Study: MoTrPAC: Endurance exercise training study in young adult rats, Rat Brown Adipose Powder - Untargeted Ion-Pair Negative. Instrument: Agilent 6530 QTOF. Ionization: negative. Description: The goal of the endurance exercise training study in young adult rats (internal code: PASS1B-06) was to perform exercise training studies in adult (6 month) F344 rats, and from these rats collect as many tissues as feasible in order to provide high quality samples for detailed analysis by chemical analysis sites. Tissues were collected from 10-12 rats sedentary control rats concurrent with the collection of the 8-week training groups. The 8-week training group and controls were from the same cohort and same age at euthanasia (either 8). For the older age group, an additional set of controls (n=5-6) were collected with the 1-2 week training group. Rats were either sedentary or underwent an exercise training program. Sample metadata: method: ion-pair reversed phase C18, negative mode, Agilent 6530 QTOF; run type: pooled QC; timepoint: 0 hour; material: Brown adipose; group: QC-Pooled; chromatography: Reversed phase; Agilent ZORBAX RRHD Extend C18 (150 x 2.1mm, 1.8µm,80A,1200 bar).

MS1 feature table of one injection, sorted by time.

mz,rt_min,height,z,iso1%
232.013,1.51,2.2e3,-,-
438.067,1.51,2.2e3,-,-
346.075,1.54,2.4e3,-,-
379.053,1.54,2.3e3,-,-
464.097,1.57,5.8e3,-,-
627.096,1.59,3.1e3,-,-
326.002,1.59,3.0e3,-,-
486.079,1.59,2.9e3,-,-
281.031,1.61,5.6e3,-,-
444.032,1.61,4.7e3,-,-
460.002,1.61,2.1e3,-,-
303.013,1.62,9.8e3,1,21
955.972,1.62,9.7e3,-,-
1045.010,1.62,8.5e3,-,-
1062.018,1.62,6.0e3,1,24
1155.979,1.62,5.6e3,-,-
1061.014,1.62,5.4e3,-,-
1035.937,1.62,3.4e3,-,-
1157.973,1.62,3.3e3,-,-
337.956,1.62,3.2e3,-,-
466.011,1.62,2.9e3,-,-
622.998,1.62,2.4e3,-,-
267.110,1.64,5.9e3,-,-
222.015,1.64,5.5e3,-,-
287.008,1.64,4.6e3,-,-
378.999,1.64,3.2e3,1,35
255.953,1.64,2.9e3,-,-
495.946,1.64,2.5e3,-,-
383.097,1.64,2.2e3,-,-
477.973,1.64,2.1e3,-,-
318.983,1.66,2.8e3,-,-
385.014,1.66,2.2e3,-,-
400.980,1.67,4.4e3,-,-
401.986,1.67,4.4e3,1,27
298.001,1.67,3.3e3,-,-
483.988,1.67,2.5e3,-,-
395.969,1.67,2.1e3,-,-
319.983,1.69,6.9e3,-,-
419.958,1.69,2.3e3,-,-
193.023,1.72,2.2e3,-,-
59.015,1.77,7.0e3,-,-
328.107,1.77,2.5e3,-,-
469.030,1.77,2.4e3,-,-
148.044,1.79,5.1e3,-,-
414.954,1.79,2.1e3,-,-
470.038,1.81,3.4e3,-,-
226.084,1.82,1.1e4,1,17
306.034,1.82,4.0e3,-,-
230.047,1.82,3.4e3,-,-
563.992,1.82,2.2e3,-,-
388.037,1.84,3.6e3,-,-
656.948,1.84,2.7e3,-,-
286.105,1.84,2.4e3,-,-
481.985,1.86,2.7e3,-,-
478.982,1.86,2.5e3,-,-
316.979,1.87,7.1e3,-,-
364.000,1.87,3.9e3,-,-
516.954,1.87,3.5e3,-,-
387.027,1.87,3.3e3,-,-
318.976,1.87,3.0e3,-,-
232.870,1.87,3.0e3,-,-
434.950,1.87,2.7e3,-,-
494.938,1.87,2.5e3,-,-
614.986,1.87,2.4e3,-,-
732.932,1.87,2.2e3,-,-
206.011,1.89,6.2e3,-,-
562.988,1.89,3.7e3,-,-
61.989,1.89,3.4e3,-,-
463.975,1.89,3.4e3,-,-
576.944,1.89,3.0e3,-,-
632.956,1.89,2.9e3,-,-
223.020,1.89,2.9e3,-,-
528.007,1.89,2.7e3,-,-
422.999,1.89,2.5e3,-,-
464.016,1.89,2.3e3,-,-
340.995,1.89,2.3e3,-,-
474.969,1.91,9.0e3,-,-
392.966,1.91,6.5e3,-,-
638.973,1.91,4.9e3,-,-
281.997,1.91,4.6e3,-,-
143.992,1.91,4.1e3,-,-
482.983,1.91,3.7e3,-,-
305.023,1.91,3.5e3,-,-
381.973,1.91,2.5e3,-,-
374.993,1.92,9.1e3,1,14
480.985,1.92,9.1e3,-,-
398.982,1.92,8.9e3,-,-
556.971,1.92,8.8e3,-,-
217.854,1.92,2.6e3,-,-
296.900,1.92,2.2e3,-,-
463.012,1.94,9.9e3,-,-
456.996,1.94,8.5e3,-,-
621.001,1.94,5.1e3,-,-
476.966,1.94,4.4e3,-,-
302.065,1.94,4.1e3,-,-
558.968,1.94,3.9e3,-,-
208.986,1.94,3.7e3,-,-
446.003,1.94,3.5e3,-,-
640.970,1.94,2.6e3,-,-
714.960,1.94,2.5e3,-,-
703.003,1.94,2.3e3,-,-
494.946,1.94,2.2e3,-,-
545.015,1.96,5.0e3,-,-
146.966,1.96,3.2e3,-,-
496.970,1.96,2.9e3,-,-
720.975,1.96,2.8e3,-,-
580.983,1.96,2.7e3,-,-
592.937,1.96,2.7e3,-,-
410.944,1.96,2.5e3,-,-
518.949,1.96,2.3e3,-,-
539.000,1.97,6.6e3,-,-
572.962,1.97,3.4e3,-,-
394.962,1.97,3.3e3,-,-
220.008,1.97,3.0e3,-,-
375.021,1.99,6.9e3,-,-
416.976,1.99,4.3e3,-,-
574.949,1.99,4.2e3,-,-
252.968,1.99,3.4e3,-,-
281.126,1.99,3.3e3,-,-
557.970,1.99,2.8e3,-,-
408.962,1.99,2.5e3,-,-
364.028,1.99,2.4e3,-,-
658.946,1.99,2.4e3,1,61
554.990,1.99,2.4e3,-,-
378.905,1.99,2.3e3,-,-
508.937,1.99,2.3e3,-,-
315.002,2.01,4.7e3,-,-
510.935,2.01,3.6e3,-,-
656.953,2.01,2.9e3,-,-
532.926,2.01,2.4e3,-,-
550.892,2.01,2.1e3,-,-
293.021,2.02,5.0e3,-,-
498.982,2.02,4.3e3,-,-
321.019,2.02,4.3e3,-,-
271.005,2.02,2.9e3,-,-
654.959,2.02,2.4e3,-,-
440.018,2.02,2.1e3,-,-
451.033,2.02,2.1e3,-,-
512.933,2.02,2.1e3,-,-
397.005,2.04,7.8e3,1,22
250.972,2.04,6.8e3,-,-
332.975,2.04,5.4e3,-,-
293.050,2.04,4.2e3,-,-
492.956,2.04,4.2e3,-,-
490.965,2.04,4.2e3,1,40
282.027,2.04,4.0e3,-,-
410.951,2.04,2.7e3,-,-
450.922,2.04,2.6e3,-,-
399.981,2.04,2.2e3,-,-
403.019,2.04,2.1e3,-,-
414.976,2.06,4.7e3,-,-
232.999,2.06,4.1e3,-,-
334.973,2.06,3.0e3,-,-
590.945,2.06,2.7e3,-,-
274.949,2.06,2.3e3,-,-
472.985,2.06,2.3e3,-,-
420.059,2.12,3.0e3,-,-
347.086,2.12,2.5e3,-,-
338.056,2.14,6.2e3,-,-
356.028,2.14,2.5e3,-,-
326.988,2.14,2.4e3,-,-
262.069,2.16,3.7e3,-,-
433.123,2.16,2.2e3,-,-
415.148,2.17,4.7e3,-,-
250.952,2.17,3.4e3,-,-
409.130,2.17,3.1e3,-,-
497.153,2.17,2.4e3,-,-
344.074,2.17,2.1e3,-,-
339.163,2.19,8.5e3,-,-
333.143,2.19,7.8e3,1,15
360.131,2.19,6.6e3,-,-
486.222,2.19,5.5e3,1,29
492.241,2.19,4.8e3,-,-
392.152,2.19,4.2e3,-,-
342.173,2.19,3.6e3,-,-
369.161,2.19,3.2e3,-,-
460.236,2.19,3.2e3,-,-
495.252,2.19,3.0e3,-,-
429.099,2.19,2.9e3,-,-
377.123,2.19,2.8e3,-,-
645.318,2.19,2.8e3,-,-
568.224,2.19,2.7e3,-,-
501.271,2.19,2.5e3,-,-
459.120,2.19,2.5e3,-,-
327.062,2.19,2.4e3,-,-
336.092,2.19,2.3e3,-,-
361.139,2.19,2.1e3,-,-
553.168,2.19,2.1e3,-,-
295.204,2.21,6.6e3,-,-
179.056,2.21,4.9e3,-,-
436.243,2.21,4.5e3,-,-
348.193,2.21,3.9e3,-,-
480.203,2.21,2.9e3,-,-
539.206,2.21,2.5e3,-,-
530.185,2.21,2.5e3,-,-
475.155,2.21,2.4e3,-,-
506.187,2.21,2.2e3,-,-
463.201,2.21,2.1e3,-,-
310.122,2.22,4.1e3,-,-
304.102,2.22,4.0e3,-,-
